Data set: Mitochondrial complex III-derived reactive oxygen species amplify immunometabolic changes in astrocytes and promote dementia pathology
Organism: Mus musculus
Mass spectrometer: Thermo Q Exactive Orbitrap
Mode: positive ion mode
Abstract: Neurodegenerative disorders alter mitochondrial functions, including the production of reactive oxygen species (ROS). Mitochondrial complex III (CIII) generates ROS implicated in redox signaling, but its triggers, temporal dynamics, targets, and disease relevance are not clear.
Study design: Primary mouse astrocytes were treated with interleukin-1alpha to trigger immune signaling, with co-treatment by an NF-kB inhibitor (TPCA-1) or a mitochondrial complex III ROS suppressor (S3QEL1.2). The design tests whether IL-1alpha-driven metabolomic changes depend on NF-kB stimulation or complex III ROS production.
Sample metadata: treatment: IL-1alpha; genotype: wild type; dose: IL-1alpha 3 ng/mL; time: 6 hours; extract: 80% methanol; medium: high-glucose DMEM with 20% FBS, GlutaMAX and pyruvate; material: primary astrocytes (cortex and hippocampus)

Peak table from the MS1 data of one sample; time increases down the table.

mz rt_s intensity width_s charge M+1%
284.171 658 7.9e4 10 - -
139.050 658 7.8e4 28 - -
289.004 658 7.6e4 10 - -
127.086 658 7.4e4 17 - -
789.617 658 7.3e4 12 - -
100.039 658 6.5e4 20 - -
168.068 658 6.5e4 11 - -
210.022 658 6.3e4 13 - -
227.004 658 5.7e4 10 - -
277.038 658 5.5e4 7 - -
206.102 658 5.4e4 17 - -
353.020 658 5.3e4 8 - -
106.046 659 3.8e5 12 - -
342.139 659 3.5e5 7 - -
190.107 659 3.3e5 16 - -
255.043 659 3.3e5 10 - -
188.040 659 3.1e5 14 - -
146.980 659 2.7e5 11 - -
113.071 659 2.1e5 12 - -
146.165 659 2.0e5 24 - -
146.081 659 1.9e5 6 - -
250.051 659 1.7e5 8 - -
115.086 659 1.5e5 13 - -
199.001 659 1.5e5 7 - -
177.100 659 1.3e5 8 - -
220.081 659 1.2e5 10 - -
141.066 659 1.1e5 14 - -
178.058 659 9.6e4 12 - -
143.081 659 9.1e4 19 - -
133.097 659 9.0e4 7 - -
97.076 659 8.6e4 17 - -
130.097 659 7.6e4 10 - -
156.085 659 7.5e4 11 - -
267.022 659 7.3e4 10 - -
137.065 659 7.2e4 17 - -
244.165 659 7.2e4 7 - -
213.094 659 5.4e4 16 - -
214.059 660 3.8e5 6 - -
241.129 660 3.4e5 10 - -
199.144 660 3.3e5 12 - -
290.084 660 1.6e5 13 - -
416.127 660 1.5e5 7 - -
813.681 660 1.1e5 6 - -
786.598 660 9.5e4 13 - -
200.103 660 9.2e4 7 - -
356.156 660 8.0e4 6 - -
349.073 660 6.1e4 5 - -
421.098 660 5.1e4 5 - -
421.110 661 2.3e5 7 - -
477.128 661 1.8e5 6 - -
514.177 661 9.5e4 6 - -
438.109 661 9.3e4 5 - -
304.031 661 7.5e4 8 - -
168.076 661 7.2e4 20 - -
167.054 661 6.7e4 32 - -
487.098 661 6.6e4 13 - -
125.107 661 6.5e4 23 - -
443.093 661 6.1e4 6 - -
140.107 661 5.0e4 14 - -
86.096 662 1.5e5 19 - -
270.148 662 1.4e5 19 - -
381.150 662 1.1e5 5 - -
561.179 662 7.8e4 5 - -
666.130 662 7.4e4 6 - -
455.145 662 7.3e4 7 - -
215.571 664 2.6e5 8 - -
352.111 664 2.2e5 10 - -
184.045 664 1.8e5 31 - -
359.168 664 1.6e5 7 - -
425.044 664 1.4e5 17 - -
184.138 664 1.3e5 19 - -
71.073 664 9.8e4 10 - -
394.118 664 9.3e4 5 - -
494.150 664 9.1e4 6 - -
346.570 664 7.4e4 8 - -
377.150 664 6.4e4 10 - -
269.105 664 5.8e4 16 - -
307.104 665 2.7e5 7 - -
184.009 665 1.0e5 6 - -
287.590 665 9.4e4 7 - -
236.084 665 8.5e4 8 - -
152.070 665 8.5e4 6 - -
285.042 665 7.9e4 10 - -
186.033 665 5.7e4 8 - -
297.589 666 1.9e5 7 - -
224.576 666 1.0e5 8 - -
128.107 666 8.8e4 5 - -
158.096 666 6.7e4 33 - -
405.094 666 6.5e4 8 - -
301.151 666 5.6e4 7 - -
98.984 667 2.8e5 10 - -
469.656 667 2.0e5 7 - -
283.045 667 2.0e5 10 - -
531.136 667 1.9e5 10 - -
270.064 667 1.7e5 11 - -
207.058 667 1.5e5 14 - -
347.155 667 1.3e5 23 - -
335.579 667 1.3e5 11 - -
210.100 667 1.3e5 23 - -
440.132 667 1.1e5 6 - -
634.188 667 8.7e4 5 - -
138.066 667 3.8e4 11 - -
113.046 667 3.6e4 11 - -
247.166 668 3.7e5 331 - -
166.026 668 3.0e5 18 - -
194.117 668 2.5e5 408 - -
140.011 668 2.0e5 15 - -
91.783 668 1.6e5 10 - -
389.345 668 1.6e5 63 - -
471.140 668 1.2e5 8 - -
451.121 668 1.1e5 7 - -
339.142 668 9.2e4 10 - -
425.085 668 9.0e4 8 - -
593.674 668 8.3e4 4 - -
578.226 668 8.0e4 5 - -
127.086 668 7.8e4 10 - -
199.180 668 7.7e4 11 - -
449.129 668 7.5e4 8 - -
435.102 668 7.1e4 12 - -
80.973 668 7.0e4 12 - -
718.173 668 4.4e4 6 - -
372.318 670 3.3e5 898 - -
307.090 670 2.5e5 12 - -
266.063 670 1.1e5 9 - -
542.655 670 1.1e5 6 2 77
529.112 670 1.1e5 14 - -
535.120 670 9.9e4 10 - -
220.100 670 9.6e4 11 - -
321.122 670 9.2e4 13 - -
348.599 670 8.4e4 8 - -
126.091 670 3.6e4 10 - -
259.113 671 3.4e5 5 - -
696.195 671 2.7e5 9 - -
441.175 671 2.7e5 8 - -
124.024 671 2.1e5 27 - -
674.222 671 1.1e5 7 - -
162.113 671 1.0e5 8 - -
604.665 671 9.5e4 5 - -
184.089 672 3.7e5 14 - -
184.055 672 2.5e5 12 - -
86.096 672 2.3e5 13 - -
184.048 672 2.3e5 7 - -
184.035 672 6.8e4 9 - -
685.207 672 6.1e4 5 - -
184.095 673 2.6e5 8 - -
391.283 673 2.3e5 411 - -
798.239 673 2.0e5 11 - -
166.097 673 1.3e5 353 - -
330.059 673 9.0e4 14 - -
136.075 673 8.4e4 7 - -
459.184 673 6.1e4 13 - -
227.113 673 5.3e4 6 - -
820.212 674 1.9e5 12 1 49
371.086 674 1.1e5 14 - -
433.113 674 1.0e5 7 - -
463.125 674 9.9e4 8 - -
551.123 674 7.1e4 10 - -
169.133 674 6.7e4 21 - -
126.127 674 3.4e4 13 - -
349.073 674 3.2e4 9 - -
366.143 676 2.6e5 14 - -
308.114 676 2.4e5 13 - -
390.080 676 1.3e5 11 - -
813.682 676 1.1e5 12 - -
336.139 676 1.1e5 10 - -
118.082 676 5.0e4 11 - -
331.270 676 3.4e4 16 - -
190.107 677 3.0e5 69 - -
330.061 677 1.5e5 8 - -
291.064 677 1.2e5 12 - -
366.096 677 8.3e4 8 - -
76.020 677 8.2e4 12 - -
326.126 677 8.0e4 12 - -
799.242 677 7.1e4 7 - -
842.192 677 6.7e4 7 - -
787.602 677 3.0e4 12 - -
519.178 678 2.6e5 13 1 27
77.021 678 2.5e5 13 - -
307.082 678 2.4e5 10 - -
76.021 678 2.0e5 13 - -
162.022 678 2.0e5 12 - -
489.194 678 1.9e5 12 - -
326.107 678 1.6e5 11 - -
340.027 678 1.6e5 17 - -
788.614 678 1.2e5 14 - -
226.082 678 1.1e5 13 - -
922.255 678 8.9e4 8 - -
944.226 678 7.6e4 10 - -
392.287 678 7.5e4 14 - -
150.112 678 3.4e4 18 - -
787.665 678 3.0e4 11 - -
241.154 678 2.9e4 8 - -
613.212 679 3.1e5 10 1 31
635.195 679 1.4e5 8 - -
142.032 679 9.5e4 17 - -
386.068 679 9.0e4 11 - -
386.112 679 7.9e4 7 - -
162.019 679 7.6e4 7 - -
304.161 679 6.5e4 5 - -
229.227 679 6.4e4 37 - -
